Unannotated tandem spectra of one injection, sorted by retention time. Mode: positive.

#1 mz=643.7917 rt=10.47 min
389.2530:284, 431.2779:146, 433.2769:150, 438.2884:146, 447.2932:227, 460.3019:195, 505.3371:151, 621.4156:196, 640.9352:642, 641.1842:1000,
641.4390:948, 641.6857:550, 641.9322:335, 642.1766:407

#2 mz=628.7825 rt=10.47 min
108.0897:348, 115.0816:383, 117.0950:755, 157.1254:545, 175.1361:628, 233.1795:472, 371.2436:392, 389.2552:458, 409.2714:370, 429.2815:366,
447.2946:1000, 505.3379:497, 563.3757:667, 621.4215:603

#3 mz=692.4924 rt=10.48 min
117.0943:296, 175.1376:343, 389.2534:175, 446.2863:164, 447.2978:284, 491.3226:153, 505.3375:241, 621.4126:218, 675.4482:167, 679.4668:214,
688.7125:394, 688.9673:1000, 689.2165:933, 689.4699:388

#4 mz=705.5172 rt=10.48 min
117.0936:155, 175.1381:167, 389.2544:187, 447.2917:200, 468.3037:193, 497.3239:163, 505.3355:135, 664.1890:154, 679.4615:146, 701.8050:493,
702.1369:1000, 702.4753:774, 702.8110:337, 703.1421:152

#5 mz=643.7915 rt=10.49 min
117.0958:145, 375.2383:107, 402.2602:97, 431.2823:116, 447.2925:129, 505.3354:133, 563.3839:105, 621.4260:123, 640.9352:559, 641.1882:702,
641.4363:672, 641.6871:332, 641.9260:660, 642.1769:1000

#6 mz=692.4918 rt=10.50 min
175.1370:241, 186.1274:212, 380.2499:214, 388.2515:193, 417.2676:287, 446.2882:293, 475.3116:226, 505.3351:330, 621.4177:215, 688.7162:257,
688.9695:1000, 689.2171:568, 689.4714:508, 689.7185:202

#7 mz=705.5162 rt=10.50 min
389.2559:156, 410.2601:144, 438.2918:126, 439.2796:137, 447.2969:148, 468.3016:168, 505.3367:191, 563.3771:150, 679.4625:165, 701.8027:690,
702.1403:1000, 702.4703:750, 702.8065:323, 703.1355:178

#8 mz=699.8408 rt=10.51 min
381.2391:561, 389.2515:521, 409.2730:460, 410.2606:477, 438.2880:562, 439.2815:624, 447.2942:663, 468.3020:595, 468.8050:466, 643.4387:631,
643.7735:451, 677.4573:508, 677.7944:994, 697.4570:1000

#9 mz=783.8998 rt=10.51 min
380.2479:550, 409.2695:942, 438.2891:577, 438.7944:385, 467.3125:730, 467.8068:429, 496.3368:672, 496.8354:482, 679.4512:450, 706.8054:452,
737.5033:514, 780.1900:1000, 780.5214:976, 780.8564:425

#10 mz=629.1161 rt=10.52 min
117.0942:485, 175.1383:542, 380.2486:470, 389.2538:614, 409.2693:465, 438.2925:719, 447.2955:1000, 467.3065:357, 496.3256:360, 505.3355:623,
525.3547:367, 563.3729:613, 621.4144:757, 627.4114:393

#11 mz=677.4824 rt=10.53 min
87.0490:149, 117.0952:286, 157.1254:183, 233.1784:136, 438.2874:163, 505.3353:200, 673.7838:129, 673.9621:332, 674.2190:148, 674.9471:600,
675.1937:1000, 675.4418:526, 675.6983:455, 675.9501:262

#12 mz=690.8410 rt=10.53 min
117.0950:118, 409.2672:105, 447.2977:139, 475.3055:121, 504.3271:127, 679.4571:122, 687.1326:133, 687.4637:228, 687.7908:293, 688.1264:107,
688.4670:774, 688.7155:1000, 688.9653:789, 689.2158:566

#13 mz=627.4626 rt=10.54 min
117.0956:615, 175.1372:476, 313.2001:515, 380.2480:426, 389.2543:918, 409.2721:485, 438.2948:581, 447.2950:838, 467.3119:503, 505.3362:997,
563.3754:1000, 621.4174:868, 624.0927:578, 624.4341:945

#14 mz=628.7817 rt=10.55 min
117.0960:511, 313.2003:451, 351.2295:436, 380.2506:521, 389.2508:713, 409.2676:507, 438.2889:705, 438.7913:424, 447.2939:1000, 467.3114:544,
505.3334:785, 563.3831:566, 621.4166:654

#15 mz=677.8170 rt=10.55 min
108.0905:278, 117.0951:344, 233.1782:268, 389.2521:475, 438.2873:345, 467.3102:282, 482.3161:270, 505.3327:346, 563.3768:285, 621.4155:339,
674.9432:678, 675.1946:984, 675.4459:1000, 675.6939:620

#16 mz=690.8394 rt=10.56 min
117.0947:114, 380.2477:100, 389.2501:100, 447.2958:159, 504.3285:101, 505.3395:97, 687.1299:186, 687.4608:440, 687.7944:333, 688.1289:204,
688.4641:698, 688.7161:1000, 688.9664:875, 689.2179:592

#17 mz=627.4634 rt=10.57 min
117.0941:402, 313.2017:366, 371.2425:367, 380.2470:448, 389.2529:790, 409.2676:479, 438.2877:828, 447.2923:1000, 467.3125:639, 505.3302:622,
563.3712:537, 621.4164:615, 624.0895:561, 624.4265:453

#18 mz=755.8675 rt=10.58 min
173.1016:1000, 215.1510:689, 424.2745:815, 438.2896:766, 447.2917:742, 599.8868:742, 607.4036:747, 678.1265:757, 679.4584:806, 711.4596:757,
711.9617:694, 712.2161:791, 752.1689:844, 753.7952:728

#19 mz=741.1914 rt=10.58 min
175.1299:696, 361.2235:550, 417.2626:571, 482.3141:571, 511.3370:561, 677.4574:646, 692.4638:714, 700.7087:629, 721.8151:758, 737.4957:679,
738.5095:854, 739.0057:600, 739.2542:696, 739.5102:1000

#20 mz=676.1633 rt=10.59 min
117.0952:583, 389.2516:432, 424.7704:393, 447.2930:604, 453.2977:443, 482.3165:579, 511.3374:411, 621.4184:391, 672.7861:604, 673.1204:571,
673.4611:1000, 673.7100:703, 673.9572:996, 674.2108:682

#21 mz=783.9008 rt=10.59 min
389.2504:428, 409.2658:515, 438.2919:732, 438.7897:459, 447.2912:448, 467.3103:663, 496.3329:748, 496.8323:450, 505.3362:520, 525.3494:645,
554.3726:645, 726.4967:450, 737.4969:454, 780.5298:1000

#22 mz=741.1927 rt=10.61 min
99.0838:674, 115.0771:626, 117.0957:700, 157.1261:587, 419.2626:523, 482.3162:961, 563.3776:529, 700.7149:648, 700.9594:658, 721.4819:678,
737.4985:1000, 738.5053:545, 739.2512:645, 739.4908:939

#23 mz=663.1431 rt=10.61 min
108.0907:475, 117.0946:771, 175.1374:716, 389.2526:398, 433.2794:410, 438.2899:467, 447.2965:475, 460.3087:554, 505.3354:426, 563.3783:509,
659.9316:448, 660.4327:627, 660.6817:392, 661.4695:1000

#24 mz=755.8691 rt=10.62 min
117.0939:672, 173.1034:608, 380.2507:925, 389.2510:665, 409.2661:877, 438.2894:679, 512.3260:867, 541.3469:689, 677.7968:778, 726.4882:751,
737.5006:590, 740.8255:1000, 741.1638:652, 753.5052:731

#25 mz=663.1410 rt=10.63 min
117.0965:779, 157.1071:406, 157.1276:411, 175.1356:405, 373.2432:478, 389.2542:635, 402.2589:495, 431.2829:500, 438.2880:413, 447.2966:737,
460.3052:516, 505.3409:584, 621.4210:571, 661.4694:1000

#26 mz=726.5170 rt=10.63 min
389.2485:373, 467.3081:493, 482.3150:420, 497.3181:470, 677.7968:410, 689.7209:400, 707.1482:353, 709.4750:398, 710.4799:521, 710.7311:359,
722.9771:385, 723.9965:468, 724.4977:623, 724.9938:1000

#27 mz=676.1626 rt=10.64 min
389.2516:450, 395.2534:519, 438.2889:415, 447.2956:681, 467.3092:386, 505.3343:530, 563.3750:406, 672.7878:382, 673.1260:768, 673.4589:1000,
673.7100:958, 673.9584:896, 674.2110:492, 674.4555:551

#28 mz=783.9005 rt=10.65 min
389.2527:251, 409.2689:474, 438.2896:413, 447.2967:250, 467.3095:314, 496.3338:323, 496.8326:235, 525.3512:216, 525.8586:227, 726.1585:757,
726.4950:1000, 726.8255:797, 737.5045:239, 780.5195:238

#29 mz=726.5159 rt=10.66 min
117.0950:1000, 391.2314:557, 410.2589:682, 439.2763:806, 447.2941:658, 505.3338:617, 526.3416:653, 555.3654:666, 677.4548:741, 677.7944:591,
723.4889:694, 724.2521:555, 724.4929:718, 724.9836:909

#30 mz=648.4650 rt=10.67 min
313.2023:408, 331.2127:477, 371.2442:491, 389.2521:1000, 409.2690:596, 409.7775:490, 438.2919:666, 447.2965:837, 467.3109:735, 496.3328:705,
505.3354:706, 563.3775:498, 621.4136:760, 628.7607:415

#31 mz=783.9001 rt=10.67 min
380.2482:131, 409.2754:197, 438.2908:263, 467.3102:263, 467.8136:183, 496.3287:139, 525.3560:155, 726.1571:693, 726.4969:1000, 726.8270:671,
727.1642:260, 727.5052:121, 737.5019:120, 741.1759:124

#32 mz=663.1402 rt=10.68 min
117.0956:682, 373.2419:561, 389.2567:656, 409.2684:517, 431.2825:1000, 433.2824:582, 447.2944:858, 460.3015:732, 467.3071:502, 505.3288:592,
563.3785:615, 607.4006:547, 621.4188:773

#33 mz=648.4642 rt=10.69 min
117.0942:668, 175.1348:458, 371.2433:472, 380.2493:684, 389.2556:828, 409.2714:621, 409.7701:480, 438.2890:610, 447.2927:1000, 467.3110:713,
496.3240:549, 505.3341:1000, 563.3790:762, 621.4169:762

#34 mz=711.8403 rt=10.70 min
117.0962:240, 157.1241:187, 233.1777:225, 409.2647:222, 446.2805:180, 447.2940:179, 504.3268:225, 533.3527:243, 562.3708:199, 679.4519:219,
709.4885:193, 709.7404:290, 709.9863:662, 710.2321:1000

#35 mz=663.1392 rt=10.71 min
375.2346:587, 380.2498:583, 389.2544:586, 431.2803:684, 433.2769:716, 438.2888:686, 447.2928:867, 460.3058:667, 505.3350:983, 547.3671:650,
563.3790:624, 607.3994:570, 621.4191:1000, 661.4709:633

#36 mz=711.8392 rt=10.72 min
389.2477:269, 417.2628:313, 438.2829:288, 446.2896:234, 467.3089:419, 496.3345:201, 505.3298:230, 533.3505:222, 621.4177:290, 679.4584:325,
709.4800:293, 709.7401:224, 709.9835:840, 710.2346:1000

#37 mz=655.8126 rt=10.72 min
373.2416:630, 375.2346:526, 389.2524:630, 402.2592:781, 409.2673:760, 431.2807:521, 447.2924:1000, 460.3027:695, 467.3138:529, 652.4420:684,
652.6857:707, 652.9307:822, 653.1835:884, 653.4380:778

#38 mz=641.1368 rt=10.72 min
313.2031:438, 351.2324:410, 380.2464:660, 389.2518:898, 409.2700:818, 409.7726:553, 438.2903:1000, 438.7912:508, 447.2914:953, 467.3108:762,
467.8117:607, 496.3308:585, 505.3350:548, 639.4539:450

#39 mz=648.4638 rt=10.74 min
117.0956:456, 380.2482:387, 389.2538:646, 409.2686:446, 438.2897:470, 447.2950:699, 467.3125:425, 505.3356:532, 563.3787:431, 621.4196:569,
645.4249:730, 645.6779:1000, 645.9318:718, 646.1810:573

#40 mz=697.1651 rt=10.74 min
157.1250:641, 380.2489:720, 389.2549:682, 438.2907:644, 447.2932:785, 621.4153:629, 648.4445:718, 677.4570:1000, 677.7006:670, 677.7962:606,
677.9609:779, 678.4502:917, 678.6945:688, 695.2289:694

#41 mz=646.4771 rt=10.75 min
117.0957:464, 313.2003:427, 380.2472:471, 389.2522:1000, 409.2719:683, 438.2886:559, 447.2951:820, 467.3117:726, 496.3302:681, 505.3355:586,
563.3760:639, 621.4197:905, 643.4358:509, 643.7690:555

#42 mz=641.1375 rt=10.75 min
117.0946:442, 186.1266:378, 380.2468:502, 389.2525:705, 409.2681:818, 409.7719:384, 438.2896:1000, 438.7918:385, 447.2938:790, 467.3081:805,
467.8105:387, 496.3315:445, 505.3338:483, 525.3531:551

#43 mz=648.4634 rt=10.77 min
117.0953:188, 389.2522:328, 409.2694:310, 438.2875:287, 447.2953:367, 496.3317:199, 505.3377:313, 563.3764:268, 621.4198:356, 645.4286:825,
645.6775:1000, 645.9285:678, 646.1799:520, 646.4329:241

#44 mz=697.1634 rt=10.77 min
175.1348:720, 380.2468:854, 409.2650:975, 438.2880:707, 447.2932:1000, 453.2966:682, 467.3134:891, 482.3078:712, 505.3364:725, 563.3757:705,
648.4415:742, 677.4552:712, 679.4612:813, 695.2238:737

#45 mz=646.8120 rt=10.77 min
380.2512:317, 389.2515:588, 409.2679:422, 409.7682:372, 438.2925:626, 447.2946:1000, 467.3126:432, 467.8117:327, 496.3332:423, 505.3347:543,
525.3513:347, 563.3774:454, 621.4164:586, 643.4434:352

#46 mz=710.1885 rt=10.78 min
117.0945:273, 175.1375:232, 389.2492:247, 417.2688:284, 438.2888:369, 446.2853:306, 447.2932:317, 475.3036:426, 505.3379:234, 533.3503:253,
706.4818:484, 706.8086:1000, 707.1466:827, 707.4722:444

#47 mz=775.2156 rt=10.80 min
380.2475:506, 409.2657:708, 438.2920:861, 438.7931:618, 447.2946:618, 454.2824:522, 467.3121:1000, 496.3343:946, 496.8311:478, 505.3406:406,
525.8516:408, 696.8112:566, 697.1486:587, 726.4916:406

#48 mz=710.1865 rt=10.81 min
157.1253:154, 388.2428:250, 389.2503:182, 417.2642:221, 447.2929:285, 467.3137:207, 504.3255:232, 505.3307:299, 621.4189:186, 706.4763:444,
706.8016:1000, 707.1434:643, 707.4747:519, 707.9690:163

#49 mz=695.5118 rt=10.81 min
117.0938:711, 438.2873:1000, 447.2933:742, 453.2913:679, 467.3146:602, 677.7055:720, 677.9527:728, 691.9818:658, 692.1378:736, 692.4696:898,
692.8074:650, 693.1355:627, 693.2112:851, 693.4592:934

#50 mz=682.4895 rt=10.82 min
108.0901:150, 117.0959:155, 438.2912:233, 563.3838:145, 621.4196:166, 662.7806:191, 663.1163:247, 678.7036:160, 678.9523:438, 679.2019:335,
679.4548:552, 680.4682:771, 680.7201:1000, 680.9690:657

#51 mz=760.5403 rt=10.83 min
117.0952:279, 447.2875:310, 648.4393:264, 682.1350:279, 697.1345:345, 711.8161:492, 715.2250:358, 715.4717:284, 757.5161:349, 757.7670:728,
758.0161:1000, 758.2706:635, 758.5128:934, 758.7654:413

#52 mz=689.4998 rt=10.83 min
117.0960:804, 371.2481:594, 389.2506:634, 395.2519:766, 395.7586:574, 424.2749:988, 438.2930:1000, 447.2985:752, 453.2929:889, 467.3150:716,
467.8161:618, 477.3042:568, 482.3168:868, 505.3348:664

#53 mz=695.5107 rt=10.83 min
117.0946:349, 380.2505:355, 389.2567:414, 447.2924:402, 467.3130:328, 482.8144:358, 505.3328:326, 651.4299:337, 692.4735:614, 692.8073:331,
692.9598:839, 693.2105:1000, 693.4572:954, 693.9571:382

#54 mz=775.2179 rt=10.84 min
117.0952:528, 409.2641:588, 409.7703:404, 438.2907:747, 438.7953:718, 467.3148:565, 496.3385:1000, 554.3768:528, 554.8781:388, 696.8154:488,
697.1555:620, 697.4771:520, 760.1857:707, 760.5103:530

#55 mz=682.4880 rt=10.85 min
117.0955:265, 389.2541:231, 438.2928:227, 447.2956:283, 460.3016:242, 489.3220:311, 505.3405:251, 621.4200:214, 678.9537:499, 679.2070:359,
679.4552:569, 680.4694:763, 680.7198:1000, 680.9711:777

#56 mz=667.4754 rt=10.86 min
108.0913:163, 157.1290:168, 389.2493:216, 447.2870:182, 563.3779:185, 621.4233:238, 648.1136:1000, 648.4415:964, 648.7809:396, 649.1082:164,
663.7924:408, 664.1265:316, 664.4352:325, 665.4511:164

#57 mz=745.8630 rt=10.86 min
175.1376:329, 380.2472:371, 439.2755:329, 447.2936:376, 489.3192:352, 496.3333:329, 682.4638:448, 696.8113:878, 697.1411:1000, 697.4810:438,
704.2225:689, 726.4916:599, 742.8325:347, 743.5114:352

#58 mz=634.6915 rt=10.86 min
144.0810:430, 176.0685:671, 231.1665:453, 331.2096:447, 389.2634:570, 410.2578:464, 498.3254:464, 505.3386:682, 563.3695:598, 631.1618:564,
631.4321:1000, 631.9254:441

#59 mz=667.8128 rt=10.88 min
115.0792:308, 117.0965:320, 389.2494:340, 409.2697:336, 438.2898:329, 447.2960:336, 496.3326:412, 505.3403:371, 563.3748:430, 621.4235:354,
648.1116:1000, 648.4421:923, 648.7823:544, 649.1181:306

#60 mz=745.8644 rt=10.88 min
115.0790:416, 233.1807:396, 439.2827:442, 467.3151:473, 497.3265:513, 505.3349:465, 511.3406:382, 696.8146:781, 697.1454:1000, 697.4788:604,
726.4851:678, 730.8307:376, 742.5223:444, 743.4950:402

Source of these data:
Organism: Mus musculus
MS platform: impact
Run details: latitude and longitude as deposited: 32.84 N, 117.26 W; time: day 49 post-infection; infection phase: post; method: LC-MS C18 positive ESI, maXis Impact; extract: 50% methanol; treatment: uninfected control; material: feces; health: healthy
Tags: Chagas, fecal, Trypanosoma cruzi
MassIVE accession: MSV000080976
